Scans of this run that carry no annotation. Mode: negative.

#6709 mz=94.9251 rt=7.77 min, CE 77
```
	76.9702|15
	94.9253|100
```

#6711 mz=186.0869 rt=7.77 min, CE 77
```
	61.9884|100
	72.0091|20
	125.0708|54
	169.0609|48
	186.0867|81
```

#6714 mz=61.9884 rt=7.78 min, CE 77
```
	45.9935|7
	61.9885|100
```

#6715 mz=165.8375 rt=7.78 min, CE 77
```
	56.8396|3
	79.9573|2
	165.8376|100
```

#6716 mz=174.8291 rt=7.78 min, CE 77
```
	46.9261|4
	111.9804|4
	156.9436|6
	174.8282|100
```

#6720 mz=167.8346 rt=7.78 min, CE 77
```
	48.6632|7
	67.2520|8
	73.1154|7
	132.8684|17
	147.7549|7
	167.8349|100
```

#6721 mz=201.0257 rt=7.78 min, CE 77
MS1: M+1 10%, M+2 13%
```
	59.0139|100
	157.0355|6
	165.0585|3
	201.0254|8
```

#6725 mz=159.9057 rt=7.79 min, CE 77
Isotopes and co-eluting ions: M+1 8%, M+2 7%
```
	61.9885|100
	79.5539|5
	81.5690|5
	88.6613|4
	159.9055|34
```

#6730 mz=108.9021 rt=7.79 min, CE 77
```
	44.8985|33
	49.6000|36
	52.0502|37
	105.5976|45
	108.9022|100
```

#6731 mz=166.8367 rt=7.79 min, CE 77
```
	98.1183|5
	131.9250|5
	132.9769|5
	166.8356|100
```

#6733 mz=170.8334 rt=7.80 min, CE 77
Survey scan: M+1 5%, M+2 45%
```
	40.7662|1
	41.6872|1
	45.7238|1
	55.4635|1
	128.9017|2
	154.0708|1
	170.8336|100
```

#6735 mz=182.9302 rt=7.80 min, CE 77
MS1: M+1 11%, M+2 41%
```
	61.9885|100
	73.9404|4
	85.9486|3
	138.8703|4
	152.0920|4
	178.0282|4
	182.9310|21
```

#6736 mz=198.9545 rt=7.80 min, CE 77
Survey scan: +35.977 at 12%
```
	163.8410|11
	180.9444|29
	188.7894|7
	198.9548|100
```

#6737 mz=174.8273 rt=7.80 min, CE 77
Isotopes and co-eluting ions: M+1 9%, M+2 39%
```
	51.0547|5
	54.9340|5
	156.9447|9
	174.8285|100
```

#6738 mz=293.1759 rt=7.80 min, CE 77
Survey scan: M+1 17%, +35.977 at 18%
```
	71.0139|9
	94.9957|8
	192.1162|10
	214.9145|10
	220.1470|47
	221.1549|100
	236.1057|67
	274.8825|17
```

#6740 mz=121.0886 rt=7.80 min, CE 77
```
	54.9719|6
	76.0399|12
	105.0247|5
	121.0887|100
```

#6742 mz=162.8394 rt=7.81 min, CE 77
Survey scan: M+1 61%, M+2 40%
```
	102.6107|1
	122.9496|1
	162.8400|100
```

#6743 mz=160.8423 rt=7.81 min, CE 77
```
	47.0894|1
	51.2157|2
	65.2000|2
	98.9374|2
	160.8424|100
```

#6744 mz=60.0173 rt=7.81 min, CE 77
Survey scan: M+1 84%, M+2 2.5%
```
	60.0173|100
```

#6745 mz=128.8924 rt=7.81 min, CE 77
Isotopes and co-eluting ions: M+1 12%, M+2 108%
```
	78.9162|1
	126.2196|1
	128.8924|100
```

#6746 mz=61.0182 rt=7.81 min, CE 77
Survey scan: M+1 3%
```
	61.0182|100
```

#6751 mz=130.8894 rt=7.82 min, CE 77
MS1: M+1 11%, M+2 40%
```
	69.0348|1
	87.0453|7
	113.0247|1
	130.8895|100
```

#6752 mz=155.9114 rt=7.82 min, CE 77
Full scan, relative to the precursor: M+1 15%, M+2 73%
```
	61.9885|100
	82.0520|3
	155.9115|36
```

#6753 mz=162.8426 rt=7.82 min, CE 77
```
	78.8853|2
	83.0930|2
	90.9629|2
	99.1269|2
	162.8400|100
```

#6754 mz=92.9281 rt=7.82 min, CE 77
```
	40.5376|6
	75.6971|6
	92.9282|100
```

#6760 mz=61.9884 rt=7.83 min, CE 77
```
	45.9935|7
	61.9885|100
```

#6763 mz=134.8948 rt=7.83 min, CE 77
```
	92.0255|6
	99.9261|12
	134.8949|100
```

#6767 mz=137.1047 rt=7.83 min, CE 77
```
	93.0350|13
	99.9261|13
	111.1182|8
	137.1047|100
```

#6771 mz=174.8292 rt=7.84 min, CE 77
```
	40.8943|12
	56.1627|13
	64.3146|13
	93.3388|12
	141.2178|13
	174.8289|100
```

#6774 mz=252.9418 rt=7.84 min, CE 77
```
	71.8699|54
	72.1210|51
	126.2792|60
	142.5953|43
	152.2713|51
	198.9544|100
```

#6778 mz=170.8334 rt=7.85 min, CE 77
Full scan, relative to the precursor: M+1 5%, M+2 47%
```
	41.0803|3
	52.3985|3
	53.6148|3
	83.8675|3
	118.1330|3
	120.6935|3
	170.8335|100
```

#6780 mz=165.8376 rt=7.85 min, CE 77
```
	86.6063|5
	165.8377|100
```

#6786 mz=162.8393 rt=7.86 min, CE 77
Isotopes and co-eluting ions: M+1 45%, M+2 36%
```
	49.4585|2
	64.8806|2
	68.1454|2
	118.9929|2
	126.1725|2
	162.8399|100
```

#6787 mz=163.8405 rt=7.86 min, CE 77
```
	50.0715|6
	54.8098|5
	57.9093|5
	163.8403|100
```

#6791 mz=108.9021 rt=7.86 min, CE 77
```
	65.8799|38
	108.9021|100
```

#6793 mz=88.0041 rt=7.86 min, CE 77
```
	44.0143|89
	69.2599|64
	73.0149|65
	88.0043|100
```

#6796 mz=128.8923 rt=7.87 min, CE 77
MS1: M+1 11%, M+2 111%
```
	40.5986|1
	85.0295|1
	128.8924|100
```

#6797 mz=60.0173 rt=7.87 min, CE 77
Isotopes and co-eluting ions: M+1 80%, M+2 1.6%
```
	60.0173|100
```

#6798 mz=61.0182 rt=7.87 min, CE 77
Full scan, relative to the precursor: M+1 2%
```
	40.4944|1
	53.0565|2
	57.2126|2
	61.0182|100
```

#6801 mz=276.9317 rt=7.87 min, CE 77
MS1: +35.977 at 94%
```
	60.4214|20
	94.1832|16
	95.6114|19
	129.2318|16
	258.9220|100
	276.9323|51
```

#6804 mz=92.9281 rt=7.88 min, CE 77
```
	67.2025|4
	68.3585|4
	92.9282|100
```

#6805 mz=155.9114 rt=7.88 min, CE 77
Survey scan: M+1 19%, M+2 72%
```
	54.9693|3
	61.9885|100
	155.9113|37
```

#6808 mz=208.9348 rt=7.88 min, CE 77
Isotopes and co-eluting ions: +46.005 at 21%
```
	71.0061|86
	108.0241|100
	160.5514|88
```

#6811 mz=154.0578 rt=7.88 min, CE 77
```
	45.8499|9
	47.5929|7
	47.9995|100
	56.8299|9
	58.7281|8
	72.2584|9
	94.1818|10
	108.6951|10
	131.2477|9
```

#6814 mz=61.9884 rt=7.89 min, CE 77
```
	45.9935|8
	61.9885|100
```

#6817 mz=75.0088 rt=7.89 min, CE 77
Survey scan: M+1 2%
```
	61.2845|5
	75.0089|100
```

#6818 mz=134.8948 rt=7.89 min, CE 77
```
	92.0254|6
	99.9259|13
	134.8949|100
```

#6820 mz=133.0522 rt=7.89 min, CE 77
```
	67.0473|6
	133.0522|100
```

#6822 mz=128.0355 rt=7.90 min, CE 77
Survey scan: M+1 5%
```
	128.0355|100
```

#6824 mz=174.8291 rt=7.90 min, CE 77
```
	55.8124|5
	77.3862|7
	108.6807|6
	121.8444|6
	174.8284|100
```

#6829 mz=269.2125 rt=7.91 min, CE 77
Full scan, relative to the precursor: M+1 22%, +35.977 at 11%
```
	52.3210|14
	54.3094|13
	111.4366|14
	195.8363|15
	269.2141|100
```

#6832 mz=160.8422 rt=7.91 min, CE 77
```
	41.7487|2
	52.3172|2
	61.9884|2
	84.8051|2
	160.8425|100
```

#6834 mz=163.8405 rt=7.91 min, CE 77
```
	55.2986|4
	65.5953|5
	120.6694|4
	163.8407|100
```

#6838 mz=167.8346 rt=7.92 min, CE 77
```
	43.6525|16
	61.6487|12
	76.5750|13
	100.4537|12
	104.0443|13
	108.5365|14
	132.8681|19
	135.6478|14
	167.8346|100
```

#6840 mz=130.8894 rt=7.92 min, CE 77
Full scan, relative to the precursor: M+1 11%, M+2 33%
```
	69.0346|1
	87.0452|10
	113.0249|1
	130.8895|100
```

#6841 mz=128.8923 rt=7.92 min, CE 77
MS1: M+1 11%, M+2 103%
```
	85.0298|1
	128.8924|100
```

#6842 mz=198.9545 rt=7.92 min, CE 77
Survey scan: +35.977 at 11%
```
	55.5321|8
	76.9702|12
	180.9447|30
	198.9546|100
```

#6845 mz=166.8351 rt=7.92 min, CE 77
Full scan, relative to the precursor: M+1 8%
```
	43.7617|7
	166.8355|100
```

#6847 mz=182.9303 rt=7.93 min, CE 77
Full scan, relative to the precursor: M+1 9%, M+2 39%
```
	48.1718|4
	51.9665|4
	61.9885|100
	128.1961|4
	159.7096|3
	182.9301|17
```

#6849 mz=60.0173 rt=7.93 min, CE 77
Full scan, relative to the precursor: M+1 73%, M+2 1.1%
```
	60.0173|100
```

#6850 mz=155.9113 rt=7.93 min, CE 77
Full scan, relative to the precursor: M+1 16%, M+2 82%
```
	45.9936|5
	61.9885|100
	155.9113|38
```

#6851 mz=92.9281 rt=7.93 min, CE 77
```
	43.9870|3
	60.6927|4
	83.8151|3
	88.8631|3
	92.9282|100
```

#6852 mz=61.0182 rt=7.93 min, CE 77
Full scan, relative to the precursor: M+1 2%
```
	49.1672|1
	61.0182|100
```

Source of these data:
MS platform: Thermo Orbitrap Exploris 240
Run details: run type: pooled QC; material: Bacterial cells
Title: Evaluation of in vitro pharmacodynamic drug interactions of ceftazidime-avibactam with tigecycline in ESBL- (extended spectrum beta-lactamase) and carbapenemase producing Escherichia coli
